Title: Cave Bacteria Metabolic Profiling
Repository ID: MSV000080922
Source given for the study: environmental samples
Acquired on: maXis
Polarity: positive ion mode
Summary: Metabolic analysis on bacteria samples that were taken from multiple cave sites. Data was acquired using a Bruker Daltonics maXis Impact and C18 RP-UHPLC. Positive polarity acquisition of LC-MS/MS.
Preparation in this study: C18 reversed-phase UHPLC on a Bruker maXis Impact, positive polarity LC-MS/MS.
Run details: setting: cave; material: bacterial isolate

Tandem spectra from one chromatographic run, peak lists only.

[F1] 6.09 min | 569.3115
mzs = { 164.9355, 172.0956, 201.0163, 214.0207, 259.9919, 276.1225, 297.0191, 299.7007, 316.0643, 320.9635, 326.3132, 331.2149, 357.9732, 371.2612, 408.9364, 424.8947, 435.9882, 569.3157 };
intensities = { 12, 14, 12, 13, 12, 12, 12, 12, 13, 15, 12, 12, 12, 15, 12, 12, 14, 100 };

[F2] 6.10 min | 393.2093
mzs = { 149.0217, 149.9861, 151.0445, 158.0862, 177.1390, 196.0533, 200.0536, 211.0851, 229.0936, 240.1021, 242.9101, 302.3424, 321.1452, 326.9778, 329.1717, 331.2079, 349.1933, 393.2087 };
intensities = { 64, 17, 15, 14, 15, 14, 17, 16, 15, 15, 15, 15, 16, 15, 16, 26, 17, 100 };

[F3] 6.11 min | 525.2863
mzs = { 101.0536, 172.0952, 203.0647, 217.0646, 217.1029, 218.0614, 240.0836, 274.0653, 297.0054, 311.2484, 321.2057, 331.2121, 354.0351, 354.9221, 355.1805, 462.0415, 485.8142, 525.2869 };
intensities = { 7, 6, 7, 7, 7, 8, 7, 7, 8, 7, 8, 7, 8, 7, 7, 7, 9, 100 };

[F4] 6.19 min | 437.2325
mzs = { 97.0614, 125.1131, 128.9847, 130.0842, 135.1221, 165.0172, 198.0736, 205.0354, 211.0591, 214.1691, 217.0412, 224.0282, 282.9421, 316.8140, 332.1381, 355.0570, 402.8453, 437.2350 };
intensities = { 8, 8, 8, 7, 7, 8, 7, 8, 8, 7, 7, 9, 7, 7, 7, 8, 9, 100 };

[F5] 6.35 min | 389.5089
mzs = { 149.0232, 151.1252, 164.9637, 177.0253, 188.9465, 201.1263, 225.1663, 231.0535, 240.8759, 271.1117, 274.9447, 285.1936, 286.1242, 304.8814, 325.0757, 325.2979, 350.3273, 385.2987 };
intensities = { 100, 17, 16, 17, 16, 18, 16, 16, 29, 21, 18, 16, 20, 15, 15, 18, 15, 15 };

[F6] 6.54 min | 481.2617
mzs = { 101.0577, 144.0716, 167.0845, 172.0970, 228.1800, 241.0951, 245.0713, 254.0953, 273.1383, 274.0457, 303.0067, 303.0897, 306.9014, 321.1454, 336.2080, 396.6615, 459.1452, 481.2618 };
intensities = { 6, 6, 7, 18, 6, 6, 6, 9, 7, 6, 6, 6, 6, 6, 6, 6, 6, 100 };

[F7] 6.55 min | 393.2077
mzs = { 97.9998, 145.0132, 149.0237, 150.0290, 162.9895, 249.9718, 271.9306, 288.9861, 297.1941, 297.9896, 311.1929, 313.2143, 325.1461, 347.1815, 355.1860, 379.3129, 379.9835, 393.2076 };
intensities = { 15, 14, 22, 14, 14, 13, 13, 12, 13, 16, 15, 13, 17, 13, 13, 17, 13, 100 };

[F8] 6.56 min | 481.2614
mzs = { 97.9939, 119.8991, 123.0429, 139.8912, 146.8502, 171.9473, 172.0984, 252.9791, 270.1406, 277.0749, 277.1742, 283.2333, 327.1830, 331.1935, 351.1949, 370.8748, 477.1653, 481.2611 };
intensities = { 11, 8, 11, 8, 9, 9, 12, 8, 8, 9, 9, 8, 9, 8, 9, 9, 11, 100 };

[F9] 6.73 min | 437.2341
mzs = { 116.9937, 131.0041, 148.9849, 158.9609, 159.1815, 166.1069, 175.0342, 193.1364, 194.9500, 196.9563, 210.9293, 225.1126, 276.0369, 282.9289, 317.1327, 320.1381, 331.2188, 437.2345 };
intensities = { 7, 7, 6, 6, 6, 6, 6, 7, 7, 7, 7, 6, 6, 11, 6, 10, 6, 100 };

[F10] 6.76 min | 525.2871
mzs = { 158.0774, 172.0959, 181.0976, 182.0110, 190.9985, 204.0972, 303.1381, 328.1868, 331.2150, 335.1081, 335.2064, 345.1933, 346.1986, 346.8683, 347.2053, 354.9035, 368.9211, 525.2871 };
intensities = { 7, 9, 7, 7, 7, 8, 6, 8, 6, 8, 6, 7, 8, 6, 7, 6, 6, 100 };

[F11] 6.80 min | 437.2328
mzs = { 97.9664, 111.9430, 141.9606, 142.9785, 158.0799, 160.0228, 169.9953, 172.0985, 175.1104, 177.0227, 192.0605, 248.9922, 269.0211, 327.1873, 330.9510, 364.7523, 435.2180, 437.2345 };
intensities = { 9, 8, 8, 10, 7, 8, 7, 9, 7, 7, 8, 8, 7, 16, 9, 8, 8, 100 };

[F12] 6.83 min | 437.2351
mzs = { 95.1323, 124.9398, 133.0644, 158.0863, 165.0659, 172.0950, 185.0378, 212.0828, 214.0579, 217.0091, 239.1330, 315.1923, 319.8536, 332.0803, 333.1696, 345.1230, 349.2010, 437.2337 };
intensities = { 11, 10, 8, 11, 10, 10, 8, 8, 8, 8, 9, 8, 8, 9, 8, 8, 8, 100 };
